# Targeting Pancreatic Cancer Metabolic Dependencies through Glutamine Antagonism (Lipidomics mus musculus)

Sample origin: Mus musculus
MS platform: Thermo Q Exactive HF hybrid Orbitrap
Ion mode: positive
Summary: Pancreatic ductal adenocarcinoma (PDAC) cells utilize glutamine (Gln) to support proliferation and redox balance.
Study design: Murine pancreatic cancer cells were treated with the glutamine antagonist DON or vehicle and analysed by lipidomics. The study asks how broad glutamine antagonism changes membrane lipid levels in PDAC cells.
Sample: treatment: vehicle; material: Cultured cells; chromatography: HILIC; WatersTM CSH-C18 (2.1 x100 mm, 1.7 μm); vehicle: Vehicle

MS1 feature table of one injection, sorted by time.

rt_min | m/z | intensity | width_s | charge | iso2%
19.78 | 392.276 | 6.2e4 | 4 | - | -
19.78 | 434.323 | 6.2e4 | 4 | - | -
19.78 | 459.307 | 6.2e4 | 7 | - | -
19.78 | 443.276 | 6.1e4 | 7 | - | -
19.78 | 396.296 | 6.1e4 | 5 | - | -
19.78 | 371.218 | 6.0e4 | 5 | - | -
19.78 | 378.296 | 6.0e4 | 4 | - | -
19.78 | 398.302 | 6.0e4 | 5 | - | -
19.78 | 457.292 | 6.0e4 | 7 | - | -
19.78 | 413.265 | 6.0e4 | 5 | - | -
19.78 | 422.276 | 6.0e4 | 5 | - | -
19.78 | 372.239 | 5.9e4 | 7 | - | -
19.78 | 383.290 | 5.9e4 | 5 | - | -
19.78 | 385.306 | 5.9e4 | 5 | - | -
19.78 | 463.302 | 5.9e4 | 5 | - | -
19.78 | 365.229 | 5.9e4 | 4 | - | -
19.78 | 470.323 | 5.9e4 | 5 | - | -
19.78 | 433.291 | 5.9e4 | 5 | - | -
19.78 | 446.287 | 5.9e4 | 4 | - | -
19.78 | 417.333 | 5.9e4 | 7 | - | -
19.78 | 406.317 | 5.8e4 | 4 | - | -
19.78 | 395.276 | 5.8e4 | 4 | - | -
19.78 | 386.254 | 5.7e4 | 7 | - | -
19.78 | 451.302 | 5.7e4 | 4 | - | -
19.78 | 410.266 | 5.6e4 | 4 | - | -
19.78 | 394.317 | 5.5e4 | 5 | - | -
19.78 | 352.224 | 5.5e4 | 7 | - | -
19.78 | 411.286 | 5.5e4 | 5 | - | -
19.78 | 396.260 | 5.3e4 | 4 | - | -
19.78 | 418.317 | 5.3e4 | 5 | - | -
19.78 | 418.328 | 5.2e4 | 5 | - | -
19.78 | 352.260 | 5.2e4 | 9 | - | -
19.78 | 410.275 | 5.2e4 | 5 | - | -
19.78 | 370.259 | 5.2e4 | 7 | - | -
19.78 | 447.271 | 5.2e4 | 4 | - | -
19.78 | 371.265 | 5.2e4 | 5 | - | -
19.78 | 400.270 | 5.2e4 | 7 | - | -
19.78 | 432.297 | 5.2e4 | 5 | - | -
19.78 | 424.291 | 5.2e4 | 4 | - | -
19.78 | 475.302 | 5.1e4 | 5 | - | -
19.78 | 427.317 | 5.1e4 | 7 | - | -
19.78 | 427.281 | 5.0e4 | 5 | - | -
19.78 | 477.318 | 5.0e4 | 4 | - | -
19.78 | 354.228 | 4.9e4 | 5 | - | -
19.78 | 437.323 | 4.9e4 | 4 | - | -
19.78 | 438.307 | 4.9e4 | 4 | - | -
19.78 | 395.312 | 4.9e4 | 5 | - | -
19.78 | 459.343 | 4.9e4 | 5 | - | -
19.78 | 353.208 | 4.9e4 | 5 | - | -
19.78 | 436.328 | 4.8e4 | 4 | - | -
19.78 | 357.203 | 4.8e4 | 7 | - | -
19.78 | 434.312 | 4.8e4 | 5 | - | -
19.78 | 435.271 | 4.8e4 | 5 | - | -
19.78 | 422.312 | 4.8e4 | 5 | - | -
19.78 | 448.291 | 4.8e4 | 8 | - | -
19.78 | 432.271 | 4.8e4 | 7 | - | -
19.78 | 364.306 | 4.8e4 | 5 | - | -
19.78 | 427.292 | 4.7e4 | 5 | - | -
19.78 | 367.259 | 4.7e4 | 5 | - | -
19.78 | 386.291 | 4.7e4 | 5 | - | -
19.78 | 475.339 | 4.7e4 | 5 | - | -
19.78 | 473.323 | 4.6e4 | 5 | - | -
19.78 | 416.301 | 4.6e4 | 5 | - | -
19.78 | 436.291 | 4.6e4 | 7 | - | -
19.78 | 426.261 | 4.6e4 | 7 | - | -
19.78 | 412.317 | 4.6e4 | 4 | - | -
19.78 | 382.234 | 4.6e4 | 5 | - | -
19.78 | 463.338 | 4.6e4 | 7 | - | -
19.78 | 384.275 | 4.6e4 | 5 | - | -
19.78 | 396.286 | 4.5e4 | 5 | - | -
19.78 | 416.265 | 4.5e4 | 7 | - | -
19.78 | 405.333 | 4.5e4 | 4 | - | -
19.78 | 408.260 | 4.5e4 | 5 | - | -
19.78 | 464.323 | 4.5e4 | 5 | - | -
19.78 | 461.286 | 4.4e4 | 7 | - | -
19.78 | 376.306 | 4.4e4 | 5 | - | -
19.78 | 491.333 | 4.3e4 | 4 | - | -
19.78 | 424.328 | 4.3e4 | 4 | - | -
19.78 | 450.307 | 4.3e4 | 7 | - | -
19.78 | 381.239 | 4.3e4 | 5 | - | -
19.78 | 434.276 | 4.2e4 | 8 | - | -
19.78 | 368.218 | 4.2e4 | 5 | - | -
19.78 | 388.306 | 4.2e4 | 5 | - | -
19.78 | 367.223 | 4.2e4 | 7 | - | -
19.78 | 503.333 | 4.2e4 | 5 | - | -
19.78 | 351.228 | 4.1e4 | 7 | - | -
19.78 | 381.275 | 4.1e4 | 5 | - | -
19.78 | 423.270 | 4.1e4 | 9 | - | -
19.78 | 471.308 | 4.1e4 | 4 | - | -
19.78 | 446.312 | 4.1e4 | 4 | - | -
19.78 | 457.328 | 4.1e4 | 5 | - | -
19.78 | 398.254 | 4.0e4 | 7 | - | -
19.78 | 448.328 | 4.0e4 | 5 | - | -
19.78 | 476.322 | 4.0e4 | 5 | - | -
19.78 | 380.255 | 4.0e4 | 5 | - | -
19.78 | 410.312 | 4.0e4 | 4 | - | -
19.78 | 487.338 | 3.9e4 | 5 | - | -
19.78 | 415.244 | 3.9e4 | 7 | - | -
19.78 | 466.338 | 3.9e4 | 7 | - | -
19.78 | 468.318 | 3.8e4 | 4 | - | -
